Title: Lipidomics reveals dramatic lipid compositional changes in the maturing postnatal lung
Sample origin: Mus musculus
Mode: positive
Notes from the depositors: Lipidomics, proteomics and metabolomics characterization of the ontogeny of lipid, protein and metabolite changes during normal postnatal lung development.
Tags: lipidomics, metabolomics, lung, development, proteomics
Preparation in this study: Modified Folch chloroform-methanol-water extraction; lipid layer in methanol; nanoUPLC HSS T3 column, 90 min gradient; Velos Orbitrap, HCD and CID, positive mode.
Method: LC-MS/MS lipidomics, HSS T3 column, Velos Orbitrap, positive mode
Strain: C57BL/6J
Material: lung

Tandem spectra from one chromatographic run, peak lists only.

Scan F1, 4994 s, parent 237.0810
116.9673: 68.6, 117.9706: 31.9, 134.9779: 4.3, 149.0125: 2.6, 157.1482: 2.5
169.0843: 2.5, 178.1212: 7.4, 195.0347: 51.4, 196.0380: 100.0

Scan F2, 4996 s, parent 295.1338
123.1589: 9.1, 125.1521: 4.8, 138.0126: 4.4, 180.2011: 7.4, 195.1870: 5.7
221.2675: 10.8, 222.2627: 6.9, 223.2021: 29.7, 234.1593: 4.9, 235.1522: 26.1
236.2536: 8.0, 237.0875: 70.0, 238.2389: 30.4, 251.2747: 8.4, 252.2284: 10.1
253.1990: 8.3, 277.1676: 100.0, 278.2281: 15.6

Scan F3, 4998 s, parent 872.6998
183.9729: 91.2, 185.0666: 11.7, 210.0899: 2.8, 504.3881: 3.5, 551.5909: 25.4
573.5906: 17.2, 575.4429: 49.1, 576.4221: 3.4, 577.5366: 11.3, 599.5056: 46.9
601.5975: 13.8, 608.4062: 2.9, 687.6007: 5.5, 732.2161: 3.1, 813.5898: 3.2
837.8965: 9.0, 855.0729: 12.8, 855.7645: 100.0

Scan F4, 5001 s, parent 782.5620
183.9754: 54.9, 495.4015: 2.0, 509.5276: 3.0, 523.5861: 3.6, 537.5102: 2.4
599.5776: 14.6, 641.6562: 7.0, 658.7145: 2.1, 723.4960: 100.0, 724.5164: 19.5
764.5306: 4.7

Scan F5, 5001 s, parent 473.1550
100.1119: 2.3, 103.0749: 9.8, 116.9673: 17.7, 134.9783: 2.9, 195.0347: 100.0
237.0813: 32.4, 305.0925: 2.2, 361.1542: 13.1, 417.2161: 23.3

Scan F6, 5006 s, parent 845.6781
183.9776: 100.0, 184.9969: 14.1, 186.1077: 2.6, 548.4572: 2.7, 573.4817: 2.5
660.6293: 2.4, 704.6432: 2.8, 785.4491: 2.3, 786.4601: 3.1, 827.6826: 10.3
828.7378: 9.7

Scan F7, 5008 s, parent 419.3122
85.1127: 16.4, 127.0976: 64.5, 149.0445: 8.6, 261.1400: 4.8, 273.7287: 4.7
275.0767: 100.0, 279.1777: 2.7, 289.1523: 5.9, 293.1749: 20.8, 345.1973: 3.6
359.1231: 9.2, 361.2171: 5.5, 363.1943: 4.0, 373.3139: 2.9, 383.3336: 2.5
401.2473: 22.6, 402.3040: 9.9, 411.2224: 3.1

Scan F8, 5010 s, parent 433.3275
98.9837: 100.0, 149.0224: 28.5, 208.9518: 20.0, 210.9483: 26.2, 212.9460: 3.8
320.9157: 5.0, 322.9142: 4.7

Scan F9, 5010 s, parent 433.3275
85.0511: 29.8, 99.0888: 16.2, 127.1405: 53.2, 141.0593: 58.3, 149.0219: 16.1
210.9368: 13.3, 275.0116: 93.8, 289.0843: 85.5, 293.0968: 25.1, 307.0913: 26.0
318.9208: 10.1, 320.8977: 100.0, 321.8835: 7.8, 322.8404: 60.4, 373.1424: 11.5
375.2218: 8.2, 415.2682: 30.2, 416.2912: 22.7

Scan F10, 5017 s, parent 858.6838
184.0085: 100.0, 196.1907: 4.9, 269.2342: 4.7, 576.5660: 4.8, 601.6533: 4.2
602.5596: 9.6, 673.6929: 4.5, 675.6632: 6.7, 689.6964: 3.3, 717.8048: 25.2
770.3077: 2.9, 783.6663: 3.6, 798.5062: 14.4, 799.6401: 30.7, 800.7893: 9.6
822.8711: 4.2, 840.7262: 26.5, 841.8728: 10.0

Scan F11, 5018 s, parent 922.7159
311.2229: 7.2, 313.2484: 4.6, 575.5029: 16.6, 576.5264: 6.7, 577.5162: 100.0
599.6038: 4.0, 601.5120: 23.1, 603.6654: 6.6, 607.5685: 3.5, 623.6455: 25.5
625.5042: 16.7, 649.5925: 27.5, 837.7461: 58.4, 849.4929: 3.3, 863.6713: 7.3
904.7620: 5.3, 905.7383: 84.4, 906.4608: 4.4

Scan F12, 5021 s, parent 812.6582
184.0167: 100.0, 184.9711: 12.4, 524.3468: 2.2, 618.1460: 4.6, 627.6472: 9.3
629.4945: 5.2, 671.5946: 12.5, 728.5961: 5.2, 752.2976: 2.7, 753.5638: 33.8
754.6467: 12.0, 768.9144: 3.0, 769.6138: 6.6, 770.4181: 5.2, 776.5345: 2.3
777.7495: 3.3, 794.6727: 21.3, 795.7164: 8.0

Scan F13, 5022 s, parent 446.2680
127.0392: 3.1, 288.1357: 3.6, 289.1722: 5.1, 341.3985: 4.3, 342.0595: 8.1
351.1921: 4.3, 386.3322: 8.1, 388.2532: 9.6, 389.2282: 5.0, 404.1705: 4.9
410.1673: 3.4, 411.2342: 3.7, 412.3024: 3.9, 428.3373: 23.9, 429.4448: 47.0
430.0735: 100.0, 431.1336: 3.4, 437.1040: 7.3

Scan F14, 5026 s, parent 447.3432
85.0914: 24.7, 99.0876: 19.5, 141.0646: 73.6, 142.0954: 37.1, 149.0451: 6.4
149.9761: 2.7, 289.0974: 58.7, 290.1284: 100.0, 307.0855: 13.3, 308.1544: 35.7
430.1660: 8.7, 431.2427: 8.6, 432.1674: 5.5

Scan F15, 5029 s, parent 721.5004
184.0760: 100.0, 185.0289: 10.2, 263.1220: 5.7, 299.2615: 6.4, 336.3046: 8.6
483.4353: 10.5, 537.5778: 13.0, 580.6459: 8.6, 595.4492: 8.2, 597.5391: 20.0
623.4933: 5.3, 643.5381: 5.1, 661.4236: 12.3, 663.4438: 6.0, 664.3779: 7.2
676.8860: 8.7, 703.4216: 47.7, 704.4325: 7.6

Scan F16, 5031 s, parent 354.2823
103.0493: 100.0, 175.0419: 63.1, 267.0170: 2.5, 336.3550: 6.8, 337.2195: 31.3

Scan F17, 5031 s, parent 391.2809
71.0991: 12.4, 113.0557: 38.3, 148.9223: 92.7, 166.9729: 23.8, 261.0433: 22.0
279.0781: 100.0, 279.9252: 3.7, 293.3275: 2.2, 331.0653: 2.4, 333.2046: 2.8
334.1733: 2.2, 373.3173: 9.8, 374.3109: 3.5

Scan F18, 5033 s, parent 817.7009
184.0047: 100.0, 185.0498: 12.2, 185.9673: 4.1, 676.6332: 3.8, 677.5984: 2.8
758.6604: 4.9, 759.5781: 3.2, 774.5869: 3.0, 775.5753: 3.6, 799.0638: 3.3
799.8086: 20.0, 800.7101: 6.0

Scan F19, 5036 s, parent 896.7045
184.0035: 37.1, 311.2757: 4.1, 549.5173: 5.0, 551.4912: 85.6, 575.5835: 26.7
577.6295: 16.1, 597.4501: 14.2, 599.5295: 25.0, 601.5604: 5.9, 623.5914: 27.5
711.6910: 4.9, 713.7452: 4.4, 811.6598: 16.7, 836.7958: 7.6, 837.7841: 18.9
861.7515: 5.8, 878.8801: 8.2, 879.8053: 100.0

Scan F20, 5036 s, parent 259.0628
94.1004: 0.7, 114.9128: 6.5, 145.0712: 0.6, 156.9594: 5.6, 175.1122: 0.9
186.1261: 1.0, 199.1210: 1.2, 202.1579: 3.6, 216.1487: 2.0, 217.0164: 10.9
234.8201: 0.7, 241.1346: 0.9, 241.1505: 0.8, 242.1882: 1.9, 251.1049: 0.7
259.0632: 100.0

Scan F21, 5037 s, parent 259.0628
59.0820: 9.8, 135.1808: 17.5, 138.0513: 10.4, 156.0786: 14.5, 157.0181: 10.9
189.1865: 16.1, 195.1660: 10.0, 196.1378: 14.4, 198.2213: 21.1, 199.1721: 65.3
201.0081: 19.9, 203.0790: 26.3, 213.1615: 17.9, 216.2321: 14.1, 217.1158: 58.9
231.1484: 12.3, 241.0849: 100.0, 242.2386: 92.1

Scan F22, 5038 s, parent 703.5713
184.0523: 100.0, 340.2452: 3.2, 364.2794: 11.6, 365.3151: 9.2, 643.4574: 3.2
645.4805: 2.5, 685.5549: 23.9

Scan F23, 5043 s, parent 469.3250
157.0947: 5.1, 195.0501: 5.9, 279.2859: 6.2, 297.2606: 5.9, 329.1724: 51.3
330.2361: 8.2, 337.1643: 7.0, 367.3130: 6.4, 383.2431: 5.7, 395.2734: 7.6
409.2296: 20.9, 410.2330: 10.2, 411.3626: 13.2, 415.3203: 5.7, 427.2863: 5.0
433.3800: 9.0, 451.2553: 100.0, 452.3741: 34.2

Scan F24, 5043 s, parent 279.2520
98.0960: 12.0, 124.1114: 81.6, 138.1270: 37.5, 139.1222: 30.1, 149.0226: 8.4
150.1268: 38.2, 153.1376: 24.5, 164.1424: 100.0, 165.1376: 8.6, 167.1531: 7.1
178.1580: 8.8, 179.1531: 16.2, 207.1842: 53.9, 221.2000: 7.4, 222.1953: 58.8
236.2107: 77.1, 262.2267: 20.2, 279.2545: 89.1

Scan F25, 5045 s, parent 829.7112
183.9718: 100.0, 184.9509: 3.6, 573.5475: 4.5, 601.6700: 2.1, 629.6787: 2.2
647.5867: 2.3, 688.6472: 5.7, 767.9020: 2.5, 769.6383: 5.2, 770.5093: 16.9
771.5605: 8.0, 783.6708: 2.5, 811.6876: 36.6, 812.2966: 4.4

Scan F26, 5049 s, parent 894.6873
184.0233: 11.6, 549.4208: 10.7, 573.5831: 2.0, 575.6373: 6.9, 593.2623: 3.9
597.4819: 3.6, 621.6049: 4.0, 711.5964: 17.1, 712.4232: 2.3, 809.6921: 11.5
834.5858: 4.4, 835.6494: 100.0, 836.7268: 7.5, 876.8267: 5.0, 877.8425: 14.6

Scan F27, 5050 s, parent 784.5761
184.0383: 100.0, 184.9688: 8.0, 483.3538: 3.5, 579.5461: 2.1, 590.3026: 2.2
601.5598: 13.8, 643.6171: 9.1, 673.7495: 2.1, 708.5643: 2.3, 724.5676: 3.4
725.5375: 76.2, 726.6356: 15.6, 741.5004: 2.2, 748.6451: 2.3, 749.6973: 6.9
766.0166: 6.4, 766.7756: 18.8, 767.8063: 4.3

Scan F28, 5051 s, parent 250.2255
138.0343: 100.0, 138.8153: 2.2, 140.0736: 20.7, 152.1373: 4.0, 153.0710: 20.1
176.1331: 4.0, 178.1566: 53.5, 179.0684: 27.0, 180.0157: 2.5, 190.0740: 34.7
191.1504: 3.2, 192.0767: 6.8, 193.1371: 52.0, 208.1713: 3.3, 222.2054: 2.5
232.2234: 21.9, 233.2066: 10.3

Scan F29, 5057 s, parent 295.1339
92.9717: 44.5, 98.0956: 78.8, 109.0991: 74.3, 138.1282: 66.5, 165.1461: 61.6
180.1358: 65.2, 183.1973: 48.2, 207.0961: 86.0, 235.1783: 100.0, 237.1096: 54.2
253.0991: 56.7, 255.8241: 47.9, 268.2364: 51.4

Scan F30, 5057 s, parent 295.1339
157.1549: 6.3, 179.1225: 6.1, 195.1949: 6.6, 207.1487: 10.3, 221.1407: 8.7
222.1912: 7.8, 223.1634: 22.2, 235.2043: 24.5, 236.1775: 7.5, 237.0822: 78.1
238.2252: 19.4, 239.2792: 7.5, 249.2943: 8.1, 253.1547: 14.2, 259.2248: 16.5
263.2828: 7.3, 277.1610: 100.0, 278.2251: 26.4

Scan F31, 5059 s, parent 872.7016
183.9687: 100.0, 184.9418: 5.7, 504.3852: 2.4, 549.5763: 3.0, 551.6086: 17.5
573.4712: 12.5, 574.5344: 2.1, 575.5686: 38.5, 577.5827: 8.5, 599.4914: 30.2
601.6063: 5.3, 608.5282: 2.9, 687.7476: 4.1, 837.7509: 7.1, 854.8031: 4.0
855.7762: 77.7

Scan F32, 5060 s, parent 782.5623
183.9866: 53.4, 509.4486: 3.7, 523.5365: 3.2, 537.5305: 3.0, 577.5551: 2.3
599.5079: 19.6, 641.6423: 14.2, 722.5338: 3.4, 723.5042: 100.0, 724.5201: 14.5
764.6128: 3.8

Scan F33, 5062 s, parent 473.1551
100.1117: 2.1, 103.0749: 17.8, 116.9674: 19.8, 195.0347: 100.0, 209.0766: 3.1
237.0815: 39.3, 267.1193: 4.0, 281.1328: 2.0, 305.0907: 2.8, 325.1599: 2.2
341.1550: 2.1, 361.1537: 15.1, 363.1649: 2.0, 417.2169: 27.4

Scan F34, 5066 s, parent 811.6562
183.9774: 100.0, 184.8951: 5.0, 524.6511: 2.3, 537.5527: 2.8, 538.5406: 3.4
552.5406: 3.0, 618.0148: 2.4, 628.5767: 6.8, 629.5894: 2.1, 671.6521: 3.7
726.6011: 2.6, 752.5594: 49.5, 753.6650: 16.6, 768.4128: 2.1, 769.5198: 2.5
793.6722: 21.2, 794.6577: 3.0

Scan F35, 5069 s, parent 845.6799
184.0258: 100.0, 185.0560: 18.0, 185.9800: 2.5, 600.4401: 2.2, 660.7540: 2.7
785.8020: 2.1, 786.7395: 4.2, 827.1241: 2.6, 827.8021: 10.7, 828.7660: 9.9

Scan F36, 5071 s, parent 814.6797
184.0376: 100.0, 185.0325: 10.5, 629.6671: 2.8, 673.6228: 7.4, 729.5248: 4.2
755.7037: 3.3, 756.7329: 3.0, 771.5411: 6.8, 796.6588: 23.8, 797.7600: 2.3
814.6772: 4.6

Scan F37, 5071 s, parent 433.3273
98.9837: 100.0, 149.0224: 24.0, 208.9513: 8.9, 210.9487: 12.5, 433.3308: 2.4

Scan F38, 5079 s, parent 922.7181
311.1948: 7.4, 313.1657: 3.4, 575.6182: 22.1, 576.6031: 5.4, 577.5581: 97.9
601.4034: 33.7, 603.6017: 5.5, 623.5140: 21.5, 625.5387: 16.0, 627.5240: 3.6
649.4581: 31.6, 686.5178: 5.9, 837.7446: 78.4, 838.6414: 4.1, 863.7118: 8.3
887.7046: 5.7, 904.9105: 8.7, 905.7561: 100.0

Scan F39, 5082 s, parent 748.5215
184.0581: 10.9, 364.2456: 100.0, 385.2386: 40.7, 388.2491: 5.0, 607.6764: 8.9
624.6119: 2.5, 705.5200: 2.9, 730.5288: 24.0, 731.6329: 2.4

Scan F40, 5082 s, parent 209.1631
111.0582: 4.1, 113.1318: 2.8, 127.0286: 3.6, 136.0015: 3.7, 137.1213: 3.6
138.1102: 4.1, 149.0716: 13.1, 150.1728: 6.0, 151.1244: 10.8, 152.0361: 100.0
153.0907: 4.1, 154.1184: 2.9, 163.0996: 7.6, 165.1587: 3.2, 166.1588: 2.9
167.0268: 13.3, 191.0976: 92.2, 192.1290: 19.3

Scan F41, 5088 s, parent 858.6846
184.0309: 100.0, 478.4215: 5.0, 601.6702: 6.1, 664.4553: 6.1, 673.6281: 5.8
717.6221: 24.5, 734.6554: 7.3, 784.7268: 4.6, 796.8107: 6.2, 798.6935: 10.8
799.5939: 40.1, 800.6334: 4.5, 814.7371: 5.8, 815.6029: 3.7, 822.6279: 4.5
840.8014: 23.6, 841.5739: 5.1, 842.5153: 4.8

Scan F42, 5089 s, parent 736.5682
184.0721: 100.0, 185.0755: 25.2, 186.0762: 11.0

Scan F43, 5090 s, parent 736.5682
183.9956: 100.0, 185.0102: 28.0, 186.1255: 17.9, 373.2643: 3.6, 439.3910: 4.1
497.4462: 6.4, 498.3216: 4.5, 519.4609: 3.2, 534.9164: 4.8, 551.5077: 2.7
595.5231: 6.9, 663.4609: 2.7, 664.4036: 3.1, 676.5792: 6.4, 693.1337: 4.8
701.6027: 5.1, 718.5386: 12.7, 719.4120: 8.3

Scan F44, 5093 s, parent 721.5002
184.0115: 100.0, 185.1327: 19.3, 327.3434: 7.4, 437.5327: 8.1, 481.2924: 10.6
497.7566: 7.9, 517.6591: 7.6, 537.5381: 13.1, 580.7808: 12.4, 591.4359: 16.3
597.4849: 46.7, 605.4048: 7.1, 645.5330: 6.9, 647.4836: 8.1, 661.5061: 26.6
663.5160: 10.7, 703.6412: 60.9, 704.5372: 11.5

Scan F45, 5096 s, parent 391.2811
113.0909: 34.8, 148.9789: 97.1, 166.9821: 20.8, 261.2173: 18.8, 279.1301: 100.0
331.2889: 3.5, 334.4087: 2.4, 349.2353: 2.1, 355.3134: 2.0, 373.3610: 10.4
374.3164: 3.9

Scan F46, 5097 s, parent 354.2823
103.0401: 100.0, 175.0163: 64.7, 267.0032: 2.2, 336.3066: 7.6, 337.1548: 29.5

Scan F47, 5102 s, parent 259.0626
149.1402: 6.2, 156.9592: 18.1, 163.0979: 17.4, 167.0875: 6.6, 170.1223: 7.5
175.1678: 8.4, 184.1172: 7.1, 185.1621: 12.2, 187.1161: 9.0, 197.2271: 7.2
199.2243: 38.4, 202.2371: 30.9, 203.1225: 8.4, 217.0732: 25.3, 223.1442: 8.7
224.1385: 7.9, 241.1496: 100.0, 242.1806: 55.3

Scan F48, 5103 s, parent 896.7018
183.9943: 41.3, 311.2763: 5.2, 313.3095: 4.4, 551.5649: 67.5, 575.5913: 17.9
577.5294: 9.2, 597.5911: 11.0, 599.5500: 32.3, 601.5656: 7.2, 623.5876: 20.0
713.7014: 4.7, 811.5769: 16.0, 836.6346: 7.5, 837.7028: 26.9, 838.7251: 5.8
861.7792: 6.1, 878.7258: 11.5, 879.7677: 100.0

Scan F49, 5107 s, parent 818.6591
183.9499: 100.0, 185.0313: 8.6, 186.0606: 3.1, 519.4158: 4.9, 521.4604: 5.6
545.5271: 2.8, 573.6240: 3.5, 601.5869: 3.2, 633.6694: 5.0, 663.4912: 5.7
677.6588: 10.5, 678.6228: 2.2, 758.6464: 2.3, 759.6024: 4.1, 760.5975: 3.8
775.6348: 7.5, 800.6014: 12.3, 801.7479: 12.4

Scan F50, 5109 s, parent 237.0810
93.1030: 2.2, 116.9673: 56.8, 117.9705: 28.2, 134.9775: 4.7, 169.9138: 2.2
173.9788: 2.7, 178.1207: 5.1, 188.0667: 2.1, 195.0347: 49.6, 196.0379: 100.0

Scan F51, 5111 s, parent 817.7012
183.9746: 100.0, 184.9373: 14.1, 186.0523: 6.9, 520.4509: 2.8, 676.5594: 3.4
677.5515: 4.9, 757.5198: 2.8, 758.5804: 4.9, 759.4941: 4.1, 774.4901: 2.4
775.5673: 4.7, 799.6244: 31.4, 800.8309: 4.9

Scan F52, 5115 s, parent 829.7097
183.9607: 100.0, 184.7939: 3.4, 573.6253: 5.7, 577.5583: 3.0, 646.6176: 3.9
688.7041: 5.7, 769.6454: 2.5, 770.5551: 14.8, 771.4425: 7.0, 811.8683: 35.3
812.6211: 5.9, 829.7192: 17.1

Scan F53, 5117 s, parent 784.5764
184.0371: 100.0, 184.9721: 9.4, 483.4624: 2.8, 500.6817: 2.2, 509.4312: 2.3
510.7482: 2.6, 522.5850: 2.2, 524.4785: 2.6, 539.8319: 2.5, 601.6754: 20.8
643.6737: 12.2, 724.4418: 17.2, 725.5455: 96.4, 726.6295: 21.9, 741.7054: 3.1
748.5334: 2.8, 766.6654: 17.1, 767.5406: 6.6

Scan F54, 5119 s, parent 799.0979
184.0298: 78.1, 497.3505: 13.1, 525.4640: 8.6, 547.3577: 10.3, 571.4025: 9.1
604.9376: 13.4, 656.6268: 11.5, 657.5884: 53.7, 658.6097: 40.3, 666.5752: 8.6
739.6035: 100.0, 740.6710: 60.3, 741.6143: 22.3, 755.5221: 67.2, 756.6023: 25.1
762.5156: 9.1, 780.5814: 45.5, 781.6382: 68.4

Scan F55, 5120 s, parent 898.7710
184.0240: 10.1, 287.2283: 3.4, 313.2214: 4.1, 551.4738: 12.3, 552.6151: 5.8
553.6035: 4.7, 575.6702: 5.2, 576.8392: 2.6, 577.5928: 28.5, 599.5233: 35.3
601.5897: 31.6, 603.5777: 4.6, 625.5093: 20.9, 813.5638: 4.6, 838.8152: 2.6
863.8235: 5.4, 880.7114: 8.8, 881.7499: 100.0

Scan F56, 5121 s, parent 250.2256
138.0635: 100.0, 138.9422: 2.3, 140.0684: 22.5, 152.1673: 5.0, 153.0724: 26.0
167.0786: 2.7, 178.1345: 47.1, 179.0519: 36.5, 190.0620: 39.9, 191.0309: 4.4
192.2181: 9.6, 193.1557: 47.4, 194.1283: 4.5, 207.9345: 8.6, 214.2136: 2.6
222.1206: 2.7, 232.1701: 28.8, 233.2040: 11.3

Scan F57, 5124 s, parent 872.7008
183.9889: 100.0, 184.9872: 3.6, 551.5221: 13.1, 573.5095: 5.8, 575.5330: 28.7
577.5577: 5.1, 599.5458: 29.4, 601.5360: 6.7, 608.5247: 2.9, 687.6880: 3.3
814.6661: 2.5, 837.8512: 3.9, 855.7223: 55.7

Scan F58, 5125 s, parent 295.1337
157.1746: 6.0, 165.2156: 6.3, 181.2041: 6.5, 207.0663: 7.7, 212.1826: 7.6
223.2787: 24.1, 235.1840: 20.0, 236.1501: 6.9, 237.1135: 83.8, 238.1839: 12.9
239.1546: 7.7, 249.2132: 7.8, 251.1024: 8.4, 252.2212: 14.0, 253.1205: 6.6
267.2820: 5.9, 277.1873: 100.0, 278.2543: 28.8

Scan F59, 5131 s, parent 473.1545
100.1118: 2.6, 103.0747: 10.6, 116.9673: 23.1, 134.9780: 2.5, 167.1523: 3.1
181.0829: 2.5, 195.0347: 100.0, 195.0971: 2.3, 209.0768: 3.1, 237.0812: 31.1
255.1190: 2.9, 267.1185: 2.8, 305.0918: 4.5, 325.1600: 3.8, 361.1541: 19.9
363.1733: 2.1, 417.2164: 25.2

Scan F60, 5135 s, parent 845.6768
184.0055: 100.0, 184.9971: 14.2, 547.5308: 2.6, 548.5723: 2.0, 704.6875: 2.4
725.5640: 2.6, 785.7838: 2.3, 786.6602: 4.7, 787.6320: 2.6, 827.7092: 12.6
828.8346: 8.2

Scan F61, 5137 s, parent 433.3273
98.9837: 100.0, 149.0224: 20.3, 208.9516: 12.9, 210.9484: 17.8, 433.3263: 2.8

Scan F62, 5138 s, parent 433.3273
85.0786: 32.3, 99.0992: 13.1, 127.0594: 53.6, 141.1045: 77.1, 149.0412: 18.8
275.0773: 100.0, 289.0929: 88.7, 293.1306: 25.8, 307.2078: 27.2, 319.0997: 12.7
320.3677: 9.5, 320.9788: 94.2, 322.0107: 9.2, 322.8802: 72.4, 373.2380: 13.9
376.0991: 8.9, 415.3626: 39.7, 416.3780: 16.1

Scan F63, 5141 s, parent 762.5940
184.0099: 100.0, 185.0037: 8.5, 186.0528: 2.3, 467.4715: 2.2, 478.4192: 2.0
506.2622: 2.1, 607.3944: 6.5, 621.4922: 14.8, 622.4130: 3.9, 663.4084: 34.6
702.7871: 2.5, 704.5519: 2.4, 719.4091: 7.5, 744.6726: 9.8, 745.5503: 4.9

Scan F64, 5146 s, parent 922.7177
293.2626: 4.7, 311.1966: 6.0, 313.2321: 6.5, 575.5140: 22.4, 576.5864: 6.2
577.5173: 100.0, 601.5754: 20.7, 603.6901: 5.3, 623.5741: 14.0, 625.6158: 13.7
649.6199: 30.9, 686.4974: 3.8, 837.6694: 67.7, 863.4702: 9.2, 887.8076: 4.9
904.8657: 7.1, 905.7512: 83.5, 906.3544: 6.5

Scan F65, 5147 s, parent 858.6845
184.0329: 100.0, 184.8397: 6.7, 196.1874: 4.1, 576.5461: 5.5, 602.6250: 7.0
673.7190: 3.8, 675.7522: 3.6, 689.7262: 5.7, 714.6102: 3.9, 717.7294: 13.8
734.8013: 3.1, 798.6340: 13.2, 799.6824: 41.9, 800.7118: 15.1, 823.8051: 2.9
840.7498: 30.2, 841.6765: 7.6, 849.3882: 2.9

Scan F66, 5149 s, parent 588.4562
142.1101: 25.0, 369.1866: 9.2, 418.3857: 9.3, 451.0250: 9.0, 458.3503: 11.2
469.3651: 16.7, 512.7130: 15.9, 516.4886: 10.2, 528.4146: 12.5, 529.4819: 18.9
530.7267: 15.1, 531.5697: 10.6, 546.5453: 13.5, 552.4263: 10.9, 553.4462: 13.1
570.3975: 100.0, 571.5057: 50.8, 580.5352: 10.0

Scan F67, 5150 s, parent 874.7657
184.0273: 21.9, 184.9523: 4.7, 313.2575: 3.3, 551.5611: 6.4, 575.4803: 86.0
576.4433: 7.0, 577.5316: 78.9, 578.5687: 4.2, 599.6245: 3.0, 600.6503: 4.2
601.5441: 100.0, 603.5651: 7.2, 733.7910: 4.4, 756.5621: 3.7, 789.5099: 3.2
839.8455: 11.6, 857.0084: 7.8, 857.7689: 86.9

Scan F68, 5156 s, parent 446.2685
100.1358: 3.7, 227.1427: 4.2, 237.1096: 3.2, 288.1399: 2.9, 308.2206: 5.3
340.8658: 4.2, 342.0605: 7.2, 370.2958: 2.9, 386.2247: 5.1, 388.3399: 4.2
389.3855: 7.0, 410.2242: 4.1, 411.3638: 3.5, 412.2553: 4.8, 418.4380: 2.9
428.3015: 28.1, 429.2843: 29.8, 430.1366: 100.0

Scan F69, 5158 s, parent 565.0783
267.2211: 3.7, 353.1473: 3.5, 365.2701: 5.1, 371.0044: 100.0, 377.1792: 4.0
433.2437: 4.1, 461.3572: 3.8, 465.3936: 3.3, 492.5092: 3.8, 504.4902: 8.2
505.3219: 8.3, 506.4198: 3.8, 507.4137: 8.6, 523.4914: 3.8, 529.4973: 5.6
546.4035: 22.5, 547.3416: 55.3, 548.4278: 10.9

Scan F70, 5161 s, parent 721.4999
184.0311: 100.0, 185.0606: 15.7, 337.2170: 7.9, 461.3392: 6.5, 479.4970: 7.5
482.4238: 7.0, 495.4907: 7.2, 537.6335: 14.7, 552.4764: 7.7, 580.4954: 17.2
597.5746: 27.0, 633.6775: 7.5, 647.3286: 11.6, 661.4208: 13.6, 663.6333: 13.5
685.6136: 6.7, 703.6399: 44.2, 704.6470: 10.4

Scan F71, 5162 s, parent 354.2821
103.0542: 100.0, 175.0316: 63.1, 266.9247: 2.8, 336.3401: 6.2, 337.2503: 31.2

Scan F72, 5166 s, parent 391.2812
113.0536: 30.4, 148.9954: 94.8, 166.9482: 21.4, 260.2739: 3.6, 261.1584: 15.2
279.0825: 100.0, 331.1493: 3.0, 373.2985: 14.6, 374.2679: 5.6

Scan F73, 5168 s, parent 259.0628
140.9366: 11.0, 159.1108: 10.1, 174.1807: 11.6, 176.1216: 9.9, 184.0373: 12.2
187.0122: 15.5, 199.2565: 29.4, 201.0804: 26.8, 202.2177: 15.0, 203.0464: 15.3
212.1333: 10.4, 217.1042: 49.4, 218.0183: 11.2, 223.2502: 10.8, 225.1902: 42.1
227.1628: 10.7, 241.1485: 100.0, 242.1275: 62.1

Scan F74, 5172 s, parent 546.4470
156.1593: 9.4, 253.1851: 6.1, 259.1882: 5.6, 340.2018: 5.6, 372.4003: 7.1
447.2592: 100.0, 447.9322: 5.5, 486.3272: 13.1, 487.2347: 12.4, 488.3705: 19.4
490.0616: 5.4, 504.4687: 12.3, 511.3148: 12.9, 515.3771: 6.4, 527.8675: 6.2
528.4692: 75.0, 529.3428: 86.9, 530.0991: 9.1
